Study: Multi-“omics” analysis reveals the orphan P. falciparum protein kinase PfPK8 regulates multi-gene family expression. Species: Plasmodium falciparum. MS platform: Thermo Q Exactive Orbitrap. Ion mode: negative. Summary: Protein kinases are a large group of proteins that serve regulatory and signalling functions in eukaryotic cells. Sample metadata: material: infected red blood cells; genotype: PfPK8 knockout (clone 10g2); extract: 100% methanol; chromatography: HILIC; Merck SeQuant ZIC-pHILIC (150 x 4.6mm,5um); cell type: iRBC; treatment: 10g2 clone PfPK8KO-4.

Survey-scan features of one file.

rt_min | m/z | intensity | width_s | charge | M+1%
16.79 | 112.977 | 1.7e5 | 19 | - | -
16.79 | 288.084 | 7.6e4 | 15 | - | -
16.81 | 523.055 | 1.1e5 | 13 | 1 | 18
16.83 | 436.039 | 8.5e4 | 11 | - | -
16.83 | 598.211 | 8.0e4 | 13 | 1 | 27
16.83 | 370.054 | 5.4e4 | 11 | - | -
16.84 | 744.084 | 7.8e4 | 14 | - | -
16.84 | 360.049 | 7.7e4 | 14 | - | -
16.84 | 152.927 | 6.7e4 | 63 | - | -
16.84 | 98.967 | 6.6e4 | 5 | - | -
16.88 | 236.024 | 9.5e4 | 11 | - | -
16.89 | 275.089 | 3.8e5 | 12 | 1 | 10
16.89 | 243.062 | 2.8e5 | 11 | 1 | 7
16.89 | 283.055 | 9.7e4 | 10 | - | -
16.89 | 373.061 | 5.4e4 | 12 | - | -
16.91 | 112.994 | 1.6e5 | 5 | - | -
16.91 | 112.979 | 1.0e5 | 11 | - | -
16.93 | 277.034 | 1.2e5 | 11 | - | -
16.93 | 505.161 | 7.7e4 | 12 | 1 | 21
16.94 | 299.017 | 8.7e4 | 12 | - | -
16.96 | 112.977 | 1.2e5 | 8 | - | -
16.96 | 201.038 | 7.2e4 | 13 | - | -
16.96 | 281.004 | 7.2e4 | 11 | - | -
16.96 | 161.046 | 6.7e4 | 47 | - | -
16.96 | 229.083 | 5.6e4 | 13 | - | -
16.96 | 96.954 | 5.2e4 | 25 | - | -
16.96 | 526.172 | 4.7e4 | 13 | 1 | 34
16.98 | 469.186 | 7.7e4 | 29 | - | -
16.98 | 777.468 | 7.1e4 | 80 | - | -
16.99 | 378.973 | 6.2e4 | 7 | - | -
16.99 | 282.952 | 5.2e4 | 35 | - | -
16.99 | 702.379 | 4.7e4 | 12 | 1 | 38
17.01 | 507.087 | 6.8e4 | 9 | - | -
17.04 | 269.039 | 1.3e5 | 11 | 1 | 6
17.04 | 98.967 | 7.4e4 | 12 | - | -
17.04 | 113.035 | 4.8e4 | 22 | - | -
17.06 | 483.202 | 1.2e5 | 55 | - | -
17.06 | 367.007 | 8.7e4 | 9 | - | -
17.08 | 217.119 | 3.4e5 | 12 | 1 | 11
17.08 | 361.100 | 5.9e4 | 14 | - | -
